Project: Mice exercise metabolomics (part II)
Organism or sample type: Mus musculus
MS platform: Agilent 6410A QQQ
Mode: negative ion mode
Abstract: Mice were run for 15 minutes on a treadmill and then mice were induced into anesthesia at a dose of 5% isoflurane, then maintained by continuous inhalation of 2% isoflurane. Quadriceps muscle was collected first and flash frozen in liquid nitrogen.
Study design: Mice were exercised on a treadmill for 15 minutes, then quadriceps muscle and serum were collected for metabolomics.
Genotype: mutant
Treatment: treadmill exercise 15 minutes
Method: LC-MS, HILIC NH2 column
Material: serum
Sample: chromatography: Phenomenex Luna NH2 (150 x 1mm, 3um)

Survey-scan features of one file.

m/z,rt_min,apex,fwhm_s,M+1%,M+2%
156.994,16.63,1.2e3,21,-,-
317.981,16.63,9.0e2,5,-,-
276.053,16.63,8.5e2,23,-,-
472.251,16.63,8.3e2,26,-,-
388.136,16.63,8.1e2,35,-,-
345.092,16.65,1.5e3,30,-,-
670.091,16.65,1.4e3,6,-,-
489.282,16.65,1.2e3,44,-,-
211.001,16.65,1.0e3,7,-,-
330.079,16.65,9.9e2,11,-,-
399.031,16.66,3.2e3,6,-,-
437.003,16.66,1.8e3,8,-,-
404.014,16.66,1.4e3,8,-,-
457.946,16.66,1.1e3,9,-,-
424.035,16.66,1.1e3,6,-,-
363.079,16.66,1.0e3,7,-,-
419.034,16.66,1.0e3,6,-,-
337.059,16.66,1.0e3,8,-,-
421.983,16.68,2.4e3,8,-,-
368.042,16.68,1.1e3,8,-,-
331.106,16.68,1.0e3,13,-,-
693.120,16.68,1.0e3,7,-,-
439.052,16.68,8.6e2,5,-,-
383.058,16.68,8.1e2,8,-,-
493.922,16.68,8.0e2,8,-,-
162.841,16.70,1.1e3,19,-,-
257.822,16.70,1.0e3,8,-,-
156.989,16.70,9.3e2,55,-,-
406.011,16.70,9.0e2,7,-,-
1194.509,16.73,2.9e3,10,-,-
1194.975,16.73,1.9e3,9,-,-
995.629,16.73,1.8e3,9,-,-
138.944,16.73,1.3e3,33,-,-
1189.475,16.76,2.3e3,11,-,-
1086.148,16.76,2.0e3,10,-,-
254.985,16.76,9.4e2,7,-,-
197.810,16.78,3.0e3,17,-,-
195.813,16.78,2.5e3,15,-,-
199.807,16.80,1.5e3,18,-,-
1189.269,16.81,3.3e3,10,-,-
286.836,16.83,9.7e2,24,-,-
991.070,16.85,2.4e3,9,-,-
1086.255,16.85,2.2e3,6,-,-
172.902,16.85,1.7e3,5,-,-
272.866,16.85,1.4e3,9,-,-
229.017,16.85,1.2e3,9,-,-
288.828,16.85,8.7e2,21,-,-
1199.103,16.88,2.0e3,10,-,-
1084.796,16.88,2.0e3,13,-,-
272.871,16.88,1.4e3,16,-,-
1197.087,16.90,2.9e3,6,-,-
1198.971,16.90,2.0e3,18,-,-
292.872,16.90,1.2e3,8,-,-
210.927,16.90,9.8e2,11,-,-
1193.283,16.91,3.4e3,15,-,-
154.937,16.91,2.9e3,35,-,-
1197.173,16.91,2.4e3,13,-,-
1197.279,16.91,1.6e3,9,-,-
190.894,16.91,1.1e3,17,-,-
261.055,16.91,8.4e2,5,-,-
1084.631,16.93,3.3e3,7,-,-
1195.488,16.93,1.2e3,11,-,-
1096.986,16.93,1.1e3,10,-,-
442.768,16.93,1.1e3,36,-,-
308.826,16.93,9.7e2,19,-,-
172.900,16.95,1.9e3,30,-,-
426.793,16.95,7.9e2,36,-,-
291.032,16.96,3.5e3,31,-,-
136.929,16.96,1.1e3,5,-,-
283.266,16.98,1.9e3,56,-,-
705.995,16.98,8.0e2,84,-,-
468.816,17.00,1.2e3,10,-,-
306.836,17.00,1.1e3,39,-,-
305.046,17.01,1.4e3,12,-,-
118.953,17.01,1.1e3,41,-,-
274.868,17.03,8.0e2,17,-,-
252.925,17.05,2.9e3,19,-,-
190.893,17.06,1.1e3,28,-,-
294.881,17.08,1.2e3,28,-,-
175.949,17.10,1.4e3,32,-,-
434.817,17.10,8.9e2,5,-,-
488.794,17.11,2.1e3,42,-,-
157.126,17.11,1.7e3,71,-,-
722.698,17.11,9.6e2,14,-,-
504.768,17.13,3.4e3,42,-,-
370.836,17.13,1.9e3,37,-,-
212.904,17.13,1.0e3,39,-,-
624.727,17.13,1.0e3,41,-,-
392.855,17.13,8.8e2,21,-,-
256.234,17.13,7.9e2,7,-,-
178.883,17.15,8.6e2,15,-,-
136.927,17.16,1.0e3,15,-,-
434.822,17.16,9.9e2,10,-,-
230.914,17.18,1.5e3,29,-,-
316.880,17.18,9.9e2,14,-,-
982.014,17.20,3.0e3,294,-,-
272.869,17.20,1.0e3,12,-,-
256.239,17.21,8.1e2,18,-,-
738.680,17.23,1.3e3,26,-,-
356.850,17.23,1.2e3,16,-,-
472.818,17.23,7.9e2,33,-,-
229.015,17.25,1.9e3,11,-,-
512.804,17.25,1.3e3,10,-,-
196.947,17.25,9.7e2,10,-,-
312.879,17.26,2.5e3,21,-,-
454.815,17.26,1.3e3,19,-,-
506.768,17.26,1.0e3,35,-,-
350.828,17.28,2.3e3,43,-,-
566.788,17.28,2.2e3,30,-,-
684.746,17.28,2.0e3,34,-,-
470.811,17.28,1.9e3,38,-,-
252.850,17.28,1.6e3,33,-,-
296.873,17.30,3.6e3,26,-,-
640.702,17.30,1.3e3,35,-,-
590.739,17.30,8.7e2,24,-,-
548.815,17.31,3.2e3,36,-,-
233.041,17.31,9.0e2,24,-,-
662.761,17.31,8.9e2,15,-,-
468.811,17.33,2.2e3,24,-,-
156.936,17.33,2.1e3,48,-,-
454.821,17.33,1.4e3,12,-,-
604.744,17.33,1.4e3,31,-,-
196.895,17.33,1.0e3,9,-,-
626.702,17.33,9.7e2,24,-,-
490.771,17.35,1.0e3,27,-,-
237.905,17.35,9.8e2,30,-,-
332.882,17.36,3.2e3,24,-,-
550.782,17.36,2.9e3,24,-,-
508.769,17.36,1.6e3,33,-,-
376.840,17.36,8.0e2,30,-,-
798.696,17.36,7.9e2,11,-,-
588.739,17.38,2.7e3,32,-,-
414.847,17.38,2.6e3,22,-,-
738.674,17.38,1.4e3,17,-,-
702.718,17.38,1.3e3,28,-,-
724.675,17.38,1.2e3,34,-,-
572.762,17.38,1.1e3,28,-,-
132.943,17.38,9.1e2,13,-,-
820.678,17.38,8.6e2,26,-,-
372.839,17.40,3.1e3,36,-,-
586.770,17.40,2.6e3,37,-,-
836.653,17.40,1.2e3,32,-,-
670.735,17.40,8.1e2,22,-,-
430.855,17.41,1.8e3,27,-,-
336.881,17.41,1.2e3,6,-,-
492.786,17.41,8.6e2,25,-,-
686.717,17.43,1.8e3,32,-,-
512.813,17.43,1.3e3,12,-,-
454.814,17.43,1.2e3,9,-,-
822.647,17.43,1.2e3,24,-,-
177.054,17.45,1.1e3,11,-,-
412.881,17.50,2.2e3,7,-,-
436.821,17.55,1.3e3,34,-,-
175.948,17.55,1.3e3,10,-,-
296.873,17.56,3.4e3,9,-,-
374.847,17.56,2.1e3,40,-,-
118.955,17.56,1.0e3,9,-,-
1040.038,17.56,8.1e2,9,36,-
442.768,17.56,7.8e2,5,-,-
747.079,17.58,2.4e3,6,26,-
392.860,17.58,1.1e3,4,-,-
248.974,17.60,2.9e3,38,-,-
291.032,17.60,2.4e3,8,17,-
604.070,17.60,9.2e2,10,-,-
178.888,17.60,8.7e2,7,-,-
112.939,17.60,8.6e2,6,-,-
272.091,17.60,8.5e2,9,-,-
294.884,17.61,2.1e3,6,-,-
633.126,17.61,1.5e3,8,-,-
172.902,17.61,1.4e3,7,-,-
235.916,17.61,8.8e2,10,-,-
785.034,17.61,8.6e2,5,-,-
124.011,17.63,8.4e2,31,-,-
440.028,17.65,1.5e3,6,-,-
195.908,17.65,1.4e3,6,-,-
135.897,17.65,1.1e3,8,-,-
482.007,17.65,9.2e2,6,-,-
1075.367,17.65,8.3e2,10,-,-
272.882,17.66,3.1e3,8,-,-
497.984,17.66,2.4e3,7,-,-
559.276,17.66,2.4e3,7,35,-
176.898,17.66,1.2e3,4,-,-
437.979,17.66,1.2e3,8,-,-
460.027,17.66,1.1e3,8,-,-
617.315,17.66,9.5e2,7,-,-
531.260,17.66,8.7e2,8,-,-
133.014,17.66,8.5e2,5,-,-
435.986,17.68,2.3e3,6,-,-
545.260,17.68,1.6e3,7,-,-
116.931,17.68,1.2e3,7,-,-
136.934,17.70,1.6e3,7,-,-
384.035,17.70,1.0e3,6,-,-
285.103,17.70,9.3e2,18,-,-
705.992,17.70,8.5e2,38,-,-
615.338,17.71,1.3e3,4,-,-
60.995,17.73,1.0e3,18,-,-
268.901,17.73,8.5e2,14,-,-
629.353,17.75,1.3e3,8,51,-
172.834,17.75,1.2e3,7,-,-
250.979,17.75,9.1e2,7,-,-
